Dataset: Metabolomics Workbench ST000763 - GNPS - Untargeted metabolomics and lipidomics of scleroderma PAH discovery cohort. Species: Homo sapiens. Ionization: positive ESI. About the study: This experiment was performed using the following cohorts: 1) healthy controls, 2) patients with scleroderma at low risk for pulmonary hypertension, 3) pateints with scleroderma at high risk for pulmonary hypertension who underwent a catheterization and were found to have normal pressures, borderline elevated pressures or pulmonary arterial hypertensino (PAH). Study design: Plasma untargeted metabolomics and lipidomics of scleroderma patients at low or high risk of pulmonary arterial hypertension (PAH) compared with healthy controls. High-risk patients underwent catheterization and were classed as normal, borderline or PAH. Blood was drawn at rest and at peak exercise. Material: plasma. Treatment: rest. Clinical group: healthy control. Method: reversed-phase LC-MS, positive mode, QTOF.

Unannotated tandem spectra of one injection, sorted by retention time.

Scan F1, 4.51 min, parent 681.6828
#mass/charge | INTENSITY
343.3482 | 1
344.3505 | 100
621.3057 | 20
621.4219 | 14
622.4749 | 1
681.6838 | 34

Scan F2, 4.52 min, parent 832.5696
#mass/charge | INTENSITY
184.0738 | 5
219.1764 | 5
231.1764 | 8
262.2520 | 11
360.3247 | 6
413.2747 | 3
442.2982 | 4
472.4480 | 5
490.4619 | 27
508.4777 | 7
772.3453 | 3
797.5034 | 5
814.5658 | 33
832.5729 | 100

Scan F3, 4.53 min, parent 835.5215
#mass/charge | INTENSITY
163.1120 | 3
219.1752 | 10
280.0870 | 3
404.1450 | 3
544.2648 | 6
593.2615 | 4
594.2572 | 4
650.3268 | 3
706.3622 | 8
706.3871 | 5
762.4321 | 20
775.3783 | 3
818.4894 | 32
835.5334 | 100

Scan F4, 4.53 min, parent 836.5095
#mass/charge | INTENSITY
184.0698 | 15
219.1741 | 30
391.2798 | 49
393.3608 | 13
411.3866 | 19
707.3570 | 13
707.3822 | 14
716.4344 | 34
756.5770 | 13
763.4359 | 77
775.3789 | 13
805.6288 | 15
818.5790 | 23
819.5027 | 100

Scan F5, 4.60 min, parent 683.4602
#mass/charge | INTENSITY
59.0635 | 2
336.1824 | 2
337.1850 | 2
455.1281 | 2
500.4449 | 6
509.1844 | 3
510.1881 | 9
511.1887 | 13
566.2495 | 5
567.2515 | 15
621.3127 | 4
622.3146 | 15
623.3134 | 100
624.4367 | 10

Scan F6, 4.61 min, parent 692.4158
#mass/charge | INTENSITY
88.1128 | 10
511.3259 | 2
581.2445 | 2
595.2122 | 2
605.3217 | 12
605.3408 | 4
622.2977 | 2
627.3091 | 2
630.4096 | 2
632.3495 | 2
639.5499 | 2
657.3400 | 2
690.4091 | 2
692.4243 | 100

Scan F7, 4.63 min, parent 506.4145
#mass/charge | INTENSITY
88.0775 | 23
88.1137 | 100
116.1439 | 4
265.0681 | 2
321.0276 | 16
489.2261 | 6
489.3046 | 31
506.4200 | 93

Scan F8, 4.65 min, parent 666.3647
#mass/charge | INTENSITY
223.0508 | 1
271.2053 | 1
279.1136 | 2
335.1776 | 3
433.1530 | 3
453.1224 | 3
509.1839 | 13
565.2465 | 10
621.3090 | 100
666.3657 | 73

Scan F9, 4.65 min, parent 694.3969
#mass/charge | INTENSITY
74.0979 | 10
184.0723 | 1
565.2498 | 1
579.5308 | 14
621.3098 | 5
622.3170 | 1
694.3990 | 100

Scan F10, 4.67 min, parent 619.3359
#mass/charge | INTENSITY
509.1801 | 94
619.3365 | 100

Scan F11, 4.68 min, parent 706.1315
#mass/charge | INTENSITY
84.0845 | 16
86.1004 | 25
184.0722 | 26
358.0643 | 24
373.0915 | 25
431.0945 | 26
448.1181 | 40
509.1833 | 14
621.3005 | 71
644.3146 | 32
645.2902 | 97
646.2736 | 16
646.3027 | 100
671.1953 | 49

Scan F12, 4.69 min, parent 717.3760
#mass/charge | INTENSITY
97.0778 | 39
184.0720 | 58
621.3244 | 2
622.3187 | 3
643.2756 | 7
681.4340 | 3
685.2064 | 2
717.3766 | 100

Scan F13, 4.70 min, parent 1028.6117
#mass/charge | INTENSITY
335.1765 | 1
391.2827 | 2
509.1837 | 4
565.2462 | 8
621.3085 | 100
638.3347 | 39
1028.6093 | 14

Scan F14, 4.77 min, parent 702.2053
#mass/charge | INTENSITY
184.0733 | 83
223.0640 | 11
266.9998 | 9
281.0523 | 13
297.0830 | 7
341.0187 | 18
355.0697 | 45
371.1020 | 48
429.0895 | 34
445.1215 | 32
643.2960 | 16
644.2966 | 49
667.1746 | 12
702.2150 | 100

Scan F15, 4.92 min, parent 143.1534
#mass/charge | INTENSITY
58.0665 | 1
59.0642 | 15
60.0465 | 1
84.0843 | 10
85.0671 | 1
101.1089 | 19
102.0935 | 3
102.1063 | 1
125.1090 | 1
143.1556 | 100

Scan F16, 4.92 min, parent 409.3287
#mass/charge | INTENSITY
71.0861 | 7
149.0229 | 100
150.0271 | 44
165.0890 | 4
167.0333 | 11
168.0383 | 8
279.1617 | 10
280.1634 | 9
293.2160 | 6
307.2220 | 7
335.2675 | 5
391.3349 | 8
392.2867 | 91
409.3304 | 47

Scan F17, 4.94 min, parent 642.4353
#mass/charge | INTENSITY
105.0709 | 11
129.0586 | 1
385.2965 | 6
505.3560 | 9
513.2167 | 2
519.3282 | 3
519.3475 | 2
601.4495 | 2
607.3917 | 2
607.4167 | 1
625.3416 | 3
625.4052 | 100
625.4701 | 1
642.4376 | 53

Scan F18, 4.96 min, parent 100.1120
#mass/charge | INTENSITY
53.0420 | 3
54.8932 | 2
55.0579 | 100
83.0875 | 72
100.1144 | 64

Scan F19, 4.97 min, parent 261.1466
#mass/charge | INTENSITY
88.1155 | 12
98.9757 | 100
99.9810 | 15
140.0057 | 29
141.0034 | 33
141.0413 | 19
159.0326 | 11
159.9986 | 14
160.0359 | 27
200.0596 | 27
201.0290 | 12
201.0595 | 9
201.0921 | 18
220.0624 | 10

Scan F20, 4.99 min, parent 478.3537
#mass/charge | INTENSITY
88.0765 | 11
88.1133 | 100
433.3290 | 1

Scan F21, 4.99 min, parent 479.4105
#mass/charge | INTENSITY
88.0771 | 11
88.1135 | 100
89.0802 | 2
89.1159 | 27
413.2654 | 1
434.3293 | 2

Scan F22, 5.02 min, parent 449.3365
#mass/charge | INTENSITY
59.0631 | 53
100.1084 | 1
350.3414 | 23
449.3354 | 100

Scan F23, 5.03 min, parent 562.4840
#mass/charge | INTENSITY
88.1159 | 6
100.1135 | 25
109.1035 | 5
463.3979 | 4
526.4772 | 5
545.3602 | 1
562.4849 | 100

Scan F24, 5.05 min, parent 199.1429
#mass/charge | INTENSITY
74.0258 | 5
74.1060 | 5
84.0795 | 7
98.9607 | 12
98.9784 | 10
115.0445 | 4
116.9466 | 12
126.9646 | 5
127.0767 | 11
142.0726 | 5
157.0980 | 29
157.1288 | 13
157.9768 | 11
199.1437 | 100

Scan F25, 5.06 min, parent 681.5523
#mass/charge | INTENSITY
433.1555 | 1
453.1119 | 1
468.4777 | 2
474.4639 | 2
492.4748 | 1
498.4837 | 15
509.1857 | 2
565.2435 | 2
621.3069 | 13
622.4755 | 29
639.3173 | 2
664.4619 | 1
681.5493 | 100

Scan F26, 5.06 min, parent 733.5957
#mass/charge | INTENSITY
184.0729 | 29
657.5300 | 1
675.5403 | 100
733.5892 | 17

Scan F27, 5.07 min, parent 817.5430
#mass/charge | INTENSITY
163.1119 | 6
219.1731 | 10
470.2275 | 3
503.2895 | 5
576.2695 | 21
632.3279 | 31
688.3931 | 68
697.5282 | 2
713.4918 | 8
744.4496 | 17
757.5298 | 6
759.5693 | 3
800.5145 | 5
817.5422 | 100

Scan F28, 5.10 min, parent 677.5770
#mass/charge | INTENSITY
125.0007 | 2
184.0735 | 100
185.0761 | 35
186.0777 | 16
659.5394 | 5

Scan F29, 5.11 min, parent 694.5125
#mass/charge | INTENSITY
74.0982 | 1
184.0723 | 1
253.2520 | 1
407.2510 | 2
474.4668 | 3
492.4800 | 5
579.5334 | 100
664.9789 | 2
677.4613 | 1
677.5277 | 2
694.5195 | 79

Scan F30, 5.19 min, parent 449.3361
#mass/charge | INTENSITY
59.0629 | 62
100.1137 | 1
271.1252 | 1
295.1818 | 1
350.3405 | 23
366.1981 | 1
366.2168 | 1
419.2381 | 8
449.3398 | 100

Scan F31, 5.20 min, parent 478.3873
#mass/charge | INTENSITY
88.0758 | 11
88.1133 | 90
391.2738 | 2
419.3586 | 2
461.3588 | 1
478.3815 | 100

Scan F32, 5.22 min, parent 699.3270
#mass/charge | INTENSITY
100.1134 | 12
184.0728 | 95
601.5158 | 15
640.4854 | 31
675.5542 | 100
682.3807 | 85
697.5032 | 21
697.5255 | 21

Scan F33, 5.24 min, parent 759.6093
#mass/charge | INTENSITY
184.0734 | 25
683.5448 | 1
701.5588 | 100
759.6075 | 20

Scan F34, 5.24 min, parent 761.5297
#mass/charge | INTENSITY
184.0725 | 23
185.0758 | 5
186.0764 | 2
219.1746 | 22
632.3326 | 8
664.4586 | 3
680.4362 | 1
688.3917 | 9
701.9950 | 2
702.5649 | 14
703.5643 | 100
723.5431 | 9
731.5183 | 5
744.4544 | 5

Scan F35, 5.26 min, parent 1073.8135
#mass/charge | INTENSITY
540.4771 | 4
664.4681 | 13
665.4644 | 1
723.5402 | 100
724.5460 | 11
1073.8169 | 61

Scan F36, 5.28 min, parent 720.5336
#mass/charge | INTENSITY
100.1130 | 3
415.1808 | 2
621.3467 | 100
720.5326 | 11

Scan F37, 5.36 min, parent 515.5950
#mass/charge | INTENSITY
59.0589 | 2
88.1121 | 2
100.1118 | 2
101.1188 | 1
119.0835 | 1
125.1069 | 2
416.2152 | 1
515.5925 | 100

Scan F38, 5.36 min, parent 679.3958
#mass/charge | INTENSITY
59.0643 | 44
184.0729 | 100
185.0772 | 33
186.0745 | 17
621.3177 | 8
621.3442 | 27

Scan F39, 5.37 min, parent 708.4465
#mass/charge | INTENSITY
88.1123 | 95
184.0742 | 17
259.1989 | 6
488.4751 | 7
506.4940 | 19
567.4390 | 9
593.5132 | 7
621.3428 | 100
649.4694 | 5
649.4910 | 8
678.9911 | 24
691.3619 | 14

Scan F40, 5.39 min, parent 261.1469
#mass/charge | INTENSITY
59.0649 | 11
82.9997 | 10
98.9762 | 100
99.9772 | 35
99.9850 | 9
140.0037 | 46
141.0078 | 17
150.0689 | 13
158.9999 | 18
160.0408 | 45
200.0536 | 10
201.0606 | 23
201.0710 | 10
220.0995 | 40

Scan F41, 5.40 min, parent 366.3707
#mass/charge | INTENSITY
84.0779 | 5
88.0781 | 5
88.1135 | 46
127.0846 | 5
181.0630 | 9
181.0728 | 4
201.0457 | 11
223.1051 | 18
279.0915 | 79
282.1813 | 5
283.1845 | 4
331.3294 | 8
349.3031 | 14
366.3745 | 100

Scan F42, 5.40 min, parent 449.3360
#mass/charge | INTENSITY
59.0629 | 53
59.0875 | 1
71.0898 | 1
100.1184 | 1
149.0227 | 2
165.0983 | 1
252.2249 | 1
349.3282 | 1
350.2231 | 2
350.3406 | 24
366.2267 | 1
431.3799 | 11
449.3404 | 100

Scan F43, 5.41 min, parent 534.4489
#mass/charge | INTENSITY
88.0773 | 35
88.1137 | 69
100.1139 | 2
106.0891 | 6
144.1132 | 2
363.1701 | 7
397.0439 | 8
429.3746 | 4
435.2831 | 4
439.1472 | 5
475.2986 | 9
517.3189 | 3
517.3574 | 3
534.4559 | 100

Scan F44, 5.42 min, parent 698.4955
#mass/charge | INTENSITY
119.0849 | 7
515.4638 | 7
518.4913 | 3
519.3417 | 4
519.3706 | 2
638.1668 | 2
639.4434 | 3
639.4700 | 10
639.5099 | 3
653.4318 | 11
653.4551 | 18
689.5501 | 11
689.6020 | 3
698.4943 | 100

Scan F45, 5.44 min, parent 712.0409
#mass/charge | INTENSITY
146.9791 | 2
488.4789 | 2
528.4736 | 68
529.4801 | 45
652.4618 | 100
653.4714 | 71
654.4675 | 1
712.0418 | 14

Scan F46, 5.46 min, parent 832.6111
#mass/charge | INTENSITY
184.0738 | 20
563.3580 | 3
647.4450 | 8
676.4357 | 1
676.4627 | 2
687.4801 | 4
728.5084 | 2
731.5356 | 4
731.5536 | 2
733.5385 | 1
750.5651 | 3
774.5632 | 100
786.5540 | 2
815.4184 | 2

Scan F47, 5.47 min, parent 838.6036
#mass/charge | INTENSITY
184.0722 | 11
753.5168 | 2
755.5323 | 2
779.5375 | 2
780.5508 | 100
838.5988 | 28

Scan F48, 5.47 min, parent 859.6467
#mass/charge | INTENSITY
184.0744 | 4
413.2633 | 100
469.3253 | 12
469.3483 | 9
623.4951 | 7
623.5161 | 7
718.4419 | 3
772.5612 | 4
777.5190 | 19
777.5471 | 6
799.4895 | 4
801.5762 | 9
801.6324 | 4
842.4882 | 3

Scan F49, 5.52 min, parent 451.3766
#mass/charge | INTENSITY
59.0628 | 7
60.0649 | 4
151.0739 | 5
165.0903 | 4
177.0912 | 3
265.1724 | 5
307.2251 | 5
335.2531 | 4
351.3391 | 3
352.3575 | 100
368.2010 | 3
391.3181 | 13
409.3295 | 19
451.3721 | 71

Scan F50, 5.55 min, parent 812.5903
#mass/charge | INTENSITY
184.0724 | 14
626.5134 | 2
627.5253 | 5
752.5207 | 5
754.5345 | 100
794.6101 | 3
812.5826 | 41

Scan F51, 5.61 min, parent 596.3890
#mass/charge | INTENSITY
88.1156 | 1
89.1167 | 1
184.0777 | 1
327.0800 | 7
337.2748 | 2
383.1418 | 12
439.1996 | 38
495.2694 | 37
551.3319 | 65
551.3793 | 2
561.4821 | 4
596.3842 | 100

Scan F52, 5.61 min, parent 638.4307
#mass/charge | INTENSITY
88.0790 | 1
88.1132 | 20
223.0518 | 1
241.1957 | 1
271.2036 | 1
279.1106 | 1
335.1755 | 2
439.1973 | 1
453.1225 | 2
509.1854 | 10
551.3088 | 1
565.2488 | 6
621.3101 | 43
638.4301 | 100

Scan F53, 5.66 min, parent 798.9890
#mass/charge | INTENSITY
124.9982 | 9
149.0240 | 35
184.0728 | 100
279.1504 | 21
391.2770 | 32
391.2890 | 79
595.4778 | 30
613.5114 | 30
726.5464 | 44
778.5309 | 34

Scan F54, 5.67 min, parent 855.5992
#mass/charge | INTENSITY
184.0733 | 33
185.0764 | 3
577.5154 | 3
578.5227 | 11
672.4926 | 1
756.5527 | 100
768.5526 | 2
795.4952 | 2
838.5518 | 3

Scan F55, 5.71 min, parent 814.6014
#mass/charge | INTENSITY
184.0736 | 13
631.4670 | 3
755.4619 | 3
756.5538 | 100
780.5572 | 1
781.5567 | 1
814.6039 | 23

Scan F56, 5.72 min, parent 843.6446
#mass/charge | INTENSITY
184.0721 | 10
744.5490 | 2
756.5527 | 100
785.5900 | 3
802.5300 | 1
803.5312 | 1
843.6420 | 14

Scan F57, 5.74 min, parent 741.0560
#mass/charge | INTENSITY
184.0735 | 41
542.4908 | 14
558.4573 | 5
595.4603 | 5
595.4826 | 4
666.4855 | 24
682.4526 | 25
703.5742 | 70
704.5833 | 7
719.4673 | 11
722.5446 | 5
725.5593 | 100
726.5594 | 6
741.0492 | 23

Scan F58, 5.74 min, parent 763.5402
#mass/charge | INTENSITY
184.0727 | 22
185.0765 | 5
186.0750 | 3
542.4890 | 4
622.4896 | 7
666.4803 | 6
687.5760 | 2
703.5799 | 7
704.5785 | 16
705.5778 | 100
725.5558 | 15
733.5359 | 6
743.4686 | 3
763.5473 | 50

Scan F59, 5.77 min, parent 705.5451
#mass/charge | INTENSITY
86.0981 | 2
125.0000 | 5
184.0727 | 100
185.0758 | 56
186.0775 | 29
687.5693 | 10
703.3267 | 4

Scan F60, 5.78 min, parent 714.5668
#mass/charge | INTENSITY
184.0733 | 38
502.4982 | 1
520.5052 | 2
542.4894 | 20
543.4984 | 3
573.4890 | 7
666.4800 | 38
667.4801 | 3
703.5714 | 100
704.5754 | 9

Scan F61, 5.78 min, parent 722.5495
#mass/charge | INTENSITY
184.0743 | 1
280.2622 | 2
462.7972 | 1
502.4959 | 7
503.4916 | 1
520.5075 | 6
521.5126 | 1
656.4314 | 1
682.4410 | 2
693.0096 | 7
693.5078 | 1
720.2532 | 1
720.7505 | 1
722.5458 | 100

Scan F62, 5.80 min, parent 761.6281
#mass/charge | INTENSITY
184.0735 | 25
685.5546 | 1
703.5721 | 100
761.6176 | 20

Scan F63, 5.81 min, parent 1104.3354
#mass/charge | INTENSITY
184.0719 | 16
542.4908 | 6
666.4852 | 16
667.5073 | 5
703.5718 | 100
704.5735 | 21
725.5560 | 87
726.5540 | 20
727.5618 | 6
743.4572 | 6
780.5412 | 5
780.5650 | 7
802.5190 | 21
1104.3374 | 59

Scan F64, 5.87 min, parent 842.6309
#mass/charge | INTENSITY
184.0732 | 10
185.0769 | 2
782.5672 | 1
783.5674 | 13
784.5711 | 100
804.5492 | 3

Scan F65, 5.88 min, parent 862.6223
#mass/charge | INTENSITY
252.2663 | 1
264.2685 | 20
282.2770 | 2
490.4959 | 2
502.4959 | 10
504.5126 | 1
520.5059 | 76
538.5170 | 13
677.5581 | 1
682.5590 | 4
700.5641 | 1
804.5452 | 2
844.6099 | 86
862.6179 | 100

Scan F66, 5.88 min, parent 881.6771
#mass/charge | INTENSITY
184.0733 | 7
490.3850 | 2
491.3903 | 2
603.5319 | 19
604.5361 | 100
780.5451 | 1
782.5659 | 92
794.5750 | 1
821.5070 | 1
821.5327 | 1
864.5612 | 18
881.6796 | 1

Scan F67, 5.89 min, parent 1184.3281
#mass/charge | INTENSITY
184.0722 | 5
744.5403 | 4
756.5485 | 6
778.5297 | 7
782.5662 | 41
783.5687 | 12
784.5735 | 5
804.5457 | 64
805.5551 | 17
806.5597 | 10
807.5798 | 4
828.5506 | 6
829.5531 | 6
1184.3236 | 100

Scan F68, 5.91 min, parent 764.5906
#mass/charge | INTENSITY
184.0727 | 41
337.2744 | 8
579.5276 | 1
623.5013 | 100
706.5359 | 55
725.5572 | 2
751.5690 | 2

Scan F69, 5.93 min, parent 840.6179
#mass/charge | INTENSITY
184.0730 | 13
627.5347 | 1
657.4845 | 1
781.4782 | 1
782.5676 | 100

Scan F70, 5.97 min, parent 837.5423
#mass/charge | INTENSITY
184.0730 | 7
185.0768 | 2
651.5319 | 9
652.5349 | 42
654.4937 | 2
692.5062 | 4
693.4990 | 3
750.5623 | 2
752.5760 | 5
778.4866 | 4
819.4955 | 1
819.5732 | 2
832.5717 | 1
837.5464 | 100

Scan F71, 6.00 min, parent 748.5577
#mass/charge | INTENSITY
184.0721 | 100
186.0755 | 9
341.0895 | 17
385.2803 | 5
386.2721 | 19
387.2831 | 13
586.5274 | 7
607.4927 | 15
607.5102 | 20
633.5197 | 7
649.3962 | 10
731.5344 | 27
739.5499 | 18
741.5529 | 18

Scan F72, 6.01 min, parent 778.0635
#mass/charge | INTENSITY
146.9811 | 1
184.0733 | 26
595.4722 | 3
645.4935 | 2
668.4794 | 1
719.4648 | 3
727.5670 | 11
732.5523 | 100
733.5689 | 8
751.5814 | 2
778.0640 | 3

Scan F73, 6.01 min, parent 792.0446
#mass/charge | INTENSITY
184.0735 | 23
369.3506 | 13
370.3527 | 20
404.3820 | 7
405.3937 | 6
732.5493 | 21
733.5536 | 100
734.5585 | 13
754.5334 | 40
755.5353 | 11
755.5616 | 7
769.4730 | 11
783.5658 | 6
792.0517 | 13

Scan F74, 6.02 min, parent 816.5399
#mass/charge | INTENSITY
184.0729 | 51
185.0732 | 4
186.0795 | 2
631.5403 | 2
633.4830 | 4
733.5585 | 11
757.4817 | 5
758.5787 | 6
803.5552 | 2
804.5343 | 4
806.5668 | 50
807.5721 | 100
808.5751 | 89
809.5790 | 43

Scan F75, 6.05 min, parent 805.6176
#mass/charge | INTENSITY
184.0731 | 24
621.5003 | 1
622.4884 | 3
645.4835 | 1
718.5948 | 1
732.5493 | 1
745.4733 | 1
746.4810 | 3
782.5674 | 5
783.5655 | 1
787.6109 | 1
805.6188 | 100

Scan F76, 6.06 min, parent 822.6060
#mass/charge | INTENSITY
184.0732 | 15
185.0766 | 1
198.0865 | 1
681.5190 | 1
739.5758 | 1
740.5990 | 1
763.4883 | 1
764.5577 | 27
806.5630 | 6
807.5728 | 1
814.5762 | 1
816.5788 | 1
819.9992 | 1
822.5940 | 100

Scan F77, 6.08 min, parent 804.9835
#mass/charge | INTENSITY
184.0729 | 80
185.0771 | 10
599.4996 | 12
621.4817 | 100
622.4971 | 15
717.5864 | 68
745.4752 | 91
746.4785 | 17
780.5634 | 24
781.5412 | 13
782.5637 | 28
783.5700 | 37
784.5729 | 46
785.5795 | 26

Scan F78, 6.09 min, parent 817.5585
#mass/charge | INTENSITY
184.0735 | 34
185.0766 | 4
634.4886 | 3
645.4829 | 6
717.5914 | 6
718.5964 | 4
758.4828 | 3
758.5731 | 7
759.5708 | 100
769.4774 | 8
806.5649 | 50
807.5707 | 8
808.5776 | 6
809.5807 | 7

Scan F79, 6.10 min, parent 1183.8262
#mass/charge | INTENSITY
184.0725 | 7
717.5890 | 6
718.6089 | 6
721.4742 | 5
745.4885 | 6
758.5746 | 11
780.5271 | 6
780.5490 | 15
782.5727 | 56
783.5679 | 11
802.5867 | 5
804.5519 | 100
805.5502 | 13
1183.8307 | 81

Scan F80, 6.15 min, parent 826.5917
#mass/charge | INTENSITY
184.0726 | 15
496.3362 | 2
526.3188 | 1
627.5219 | 2
641.5356 | 2
782.5654 | 25
810.0333 | 2
826.5931 | 100

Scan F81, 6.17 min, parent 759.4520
#mass/charge | INTENSITY
86.0978 | 4
124.9999 | 9
166.0624 | 2
184.0723 | 100
184.8555 | 2
184.9606 | 5
185.0747 | 36
496.3383 | 3
497.3414 | 4
576.5049 | 2
757.1478 | 15

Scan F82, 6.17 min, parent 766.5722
#mass/charge | INTENSITY
184.0729 | 28
623.5034 | 1
624.5043 | 2
625.5077 | 18
758.5677 | 80
766.5701 | 100

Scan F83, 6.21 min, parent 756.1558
#mass/charge | INTENSITY
184.0731 | 100
185.0764 | 9

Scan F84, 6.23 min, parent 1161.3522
#mass/charge | INTENSITY
184.0736 | 12
721.4675 | 8
758.5643 | 100
759.5685 | 36
760.5804 | 10
780.5466 | 90
781.5513 | 50
782.5607 | 60
783.5709 | 15
784.5823 | 23
804.5522 | 20
805.5522 | 22
806.5587 | 44
1161.3395 | 94

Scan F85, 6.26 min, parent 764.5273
#mass/charge | INTENSITY
253.2524 | 1
327.2891 | 1
340.2850 | 2
579.5329 | 100
623.5020 | 29
764.5350 | 50

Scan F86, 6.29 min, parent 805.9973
#mass/charge | INTENSITY
124.9991 | 2
146.9810 | 4
184.0730 | 98
185.0760 | 7
186.0741 | 2
504.3455 | 2
601.5182 | 9
621.4746 | 2
623.5011 | 39
747.4866 | 63
784.5832 | 75
785.5846 | 100
786.5907 | 43
804.0143 | 2

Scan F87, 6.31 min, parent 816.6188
#mass/charge | INTENSITY
184.0734 | 42
576.5065 | 2
631.5557 | 2
675.5331 | 1
717.5269 | 3
758.5685 | 100
784.5815 | 3
806.5764 | 1
808.5837 | 9

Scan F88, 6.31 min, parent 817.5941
#mass/charge | INTENSITY
184.0726 | 23
185.0766 | 2
577.5130 | 1
676.5352 | 1
758.5649 | 4
759.5671 | 46
784.5811 | 9
785.5894 | 3
800.5684 | 1
808.5833 | 18
809.5850 | 17
810.5780 | 1
810.6008 | 1
817.5933 | 100

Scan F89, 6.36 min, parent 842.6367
#mass/charge | INTENSITY
184.0733 | 12
784.5821 | 100
842.6296 | 28

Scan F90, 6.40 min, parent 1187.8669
#mass/charge | INTENSITY
184.0718 | 10
623.5058 | 3
747.4897 | 4
748.5160 | 3
772.5815 | 18
773.5796 | 7
784.5811 | 100
785.5865 | 45
786.5887 | 2
806.5613 | 73
807.5688 | 38
808.5776 | 15
809.5884 | 5
1187.8577 | 50

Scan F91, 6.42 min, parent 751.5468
#mass/charge | INTENSITY
184.0734 | 2
327.2884 | 2
360.2657 | 1
361.2652 | 1
362.2686 | 1
387.2802 | 1
390.2616 | 1
392.2851 | 1
579.5332 | 96
609.5213 | 3
610.5261 | 43
692.4852 | 1
751.5400 | 100
